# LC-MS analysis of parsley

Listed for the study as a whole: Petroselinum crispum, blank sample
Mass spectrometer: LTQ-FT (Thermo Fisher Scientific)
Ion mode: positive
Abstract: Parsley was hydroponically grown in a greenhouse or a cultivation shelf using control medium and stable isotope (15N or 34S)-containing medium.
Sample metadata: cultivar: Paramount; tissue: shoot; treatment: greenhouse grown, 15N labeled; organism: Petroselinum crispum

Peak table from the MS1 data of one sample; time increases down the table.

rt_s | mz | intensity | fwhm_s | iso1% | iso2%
2552 | 843.2200 | 5.1e4 | 11 | 35 | -
2552 | 535.2753 | 4.1e4 | 11 | 25 | -
2552 | 365.0634 | 3.8e4 | 27 | - | -
2552 | 581.6043 | 3.5e4 | 14 | - | -
2552 | 643.3177 | 2.8e4 | 42 | - | -
2552 | 706.1206 | 2.7e4 | 8 | - | -
2552 | 552.5263 | 2.3e4 | 36 | - | -
2554 | 457.1837 | 9.5e4 | 13 | 17 | -
2554 | 497.1819 | 7.9e4 | 18 | 17 | -
2554 | 476.2430 | 7.1e4 | 15 | - | -
2554 | 550.2138 | 5.0e4 | 13 | - | -
2554 | 492.2443 | 4.9e4 | 15 | 26 | -
2554 | 526.2001 | 3.4e4 | 13 | - | -
2554 | 537.1244 | 2.7e4 | 17 | - | -
2554 | 481.2081 | 2.7e4 | 10 | - | -
2554 | 421.0455 | 2.6e4 | 8 | - | -
2555 | 423.2046 | 6.3e4 | 6 | - | -
2555 | 641.1718 | 5.0e4 | 13 | - | -
2555 | 474.2098 | 4.8e4 | 11 | 18 | -
2555 | 526.2235 | 4.4e4 | 11 | - | -
2555 | 576.2291 | 2.4e4 | 15 | 32 | -
2557 | 430.3012 | 7.5e4 | 15 | 21 | -
2557 | 503.3066 | 5.3e4 | 12 | 21 | -
2557 | 526.2450 | 3.2e4 | 8 | - | -
2557 | 490.2286 | 2.5e4 | 28 | 34 | -
2557 | 607.2028 | 2.4e4 | 18 | 31 | -
2558 | 899.2467 | 3.5e4 | 14 | 39 | -
2558 | 848.3923 | 3.1e4 | 10 | - | -
2560 | 541.3223 | 2.7e4 | 14 | 26 | -
2560 | 445.1789 | 2.5e4 | 13 | - | -
2562 | 829.2198 | 1.1e5 | 12 | 47 | 12
2562 | 402.2632 | 4.6e4 | 17 | - | -
2562 | 1105.0475 | 2.4e4 | 33 | - | -
2564 | 443.1914 | 5.3e4 | 15 | 26 | -
2564 | 385.1858 | 4.7e4 | 16 | 20 | -
2564 | 613.9157 | 3.1e4 | 41 | - | -
2564 | 480.4589 | 2.7e4 | 16 | - | -
2564 | 736.6944 | 2.5e4 | 45 | - | -
2565 | 425.0928 | 7.3e4 | 18 | 17 | -
2565 | 612.2503 | 6.9e4 | 18 | 26 | -
2565 | 657.2705 | 5.6e4 | 16 | 33 | -
2565 | 595.2241 | 4.3e4 | 16 | - | -
2565 | 581.6054 | 4.1e4 | 13 | - | -
2565 | 547.2393 | 3.2e4 | 16 | 35 | -
2565 | 934.3935 | 2.9e4 | 13 | 44 | -
2565 | 859.2148 | 2.6e4 | 11 | 38 | -
2567 | 527.2289 | 1.2e5 | 15 | 20 | 13
2567 | 471.2622 | 8.1e4 | 11 | 23 | -
2567 | 564.1929 | 5.1e4 | 18 | 24 | -
2567 | 507.2939 | 4.4e4 | 13 | - | -
2567 | 390.1761 | 4.3e4 | 15 | 15 | -
2567 | 339.1076 | 3.3e4 | 15 | - | -
2567 | 511.2549 | 3.0e4 | 13 | - | -
2569 | 413.1079 | 1.0e5 | 26 | 19 | -
2569 | 581.6176 | 4.8e4 | 31 | - | -
2569 | 650.0420 | 4.3e4 | 33 | - | -
2569 | 561.3120 | 4.3e4 | 15 | 27 | -
2569 | 526.2278 | 3.8e4 | 28 | - | -
2569 | 613.9277 | 3.8e4 | 27 | - | -
2569 | 842.2362 | 3.5e4 | 17 | 31 | -
2569 | 480.4677 | 3.4e4 | 32 | - | -
2569 | 552.5379 | 2.5e4 | 18 | - | -
2569 | 442.0328 | 2.4e4 | 23 | - | -
2571 | 586.2499 | 3.8e4 | 15 | 28 | -
2571 | 462.2732 | 3.3e4 | 15 | 20 | -
2571 | 1041.3105 | 2.5e4 | 13 | 59 | -
2575 | 892.3459 | 6.6e4 | 21 | 45 | 12
2575 | 896.3768 | 4.7e4 | 13 | 33 | -
2577 | 449.2384 | 6.5e4 | 15 | 24 | -
2577 | 460.2755 | 6.4e4 | 15 | - | -
2577 | 591.3592 | 4.4e4 | 13 | 29 | -
2577 | 295.1024 | 4.2e4 | 11 | - | -
2577 | 551.1037 | 3.2e4 | 15 | 24 | -
2577 | 287.1855 | 2.9e4 | 11 | 17 | -
2577 | 946.4868 | 2.9e4 | 15 | 56 | -
2581 | 445.2071 | 4.0e4 | 35 | - | -
2581 | 513.2545 | 3.8e4 | 16 | - | -
2581 | 566.2813 | 3.7e4 | 12 | 34 | -
2581 | 1028.4926 | 3.1e4 | 12 | 64 | -
2581 | 942.4564 | 3.0e4 | 20 | 49 | 18
2581 | 1071.3204 | 2.7e4 | 12 | 52 | -
2581 | 978.3829 | 2.7e4 | 11 | 60 | -
2585 | 283.1541 | 3.6e4 | 24 | 22 | -
2587 | 705.2527 | 3.6e4 | 14 | 37 | -
2587 | 369.1179 | 3.1e4 | 8 | - | -
2589 | 581.1505 | 7.0e4 | 14 | 27 | -
2589 | 784.4547 | 5.7e4 | 12 | 32 | -
2589 | 526.2498 | 5.6e4 | 14 | 21 | -
2589 | 681.3699 | 3.3e4 | 14 | 39 | -
2589 | 606.2398 | 2.9e4 | 14 | 28 | -
2591 | 716.4069 | 3.9e4 | 14 | 32 | -
2591 | 526.2410 | 3.3e4 | 29 | - | -
2591 | 581.6303 | 3.1e4 | 39 | - | -
2591 | 639.1560 | 2.5e4 | 14 | - | -
2591 | 613.9458 | 2.4e4 | 20 | - | -
2593 | 650.0577 | 2.8e4 | 31 | - | -
2595 | 1000.4412 | 3.0e4 | 12 | 42 | -
2595 | 738.3767 | 2.6e4 | 12 | - | -
2597 | 610.2346 | 1.2e5 | 21 | 29 | 9
2597 | 429.1394 | 1.2e5 | 13 | 19 | -
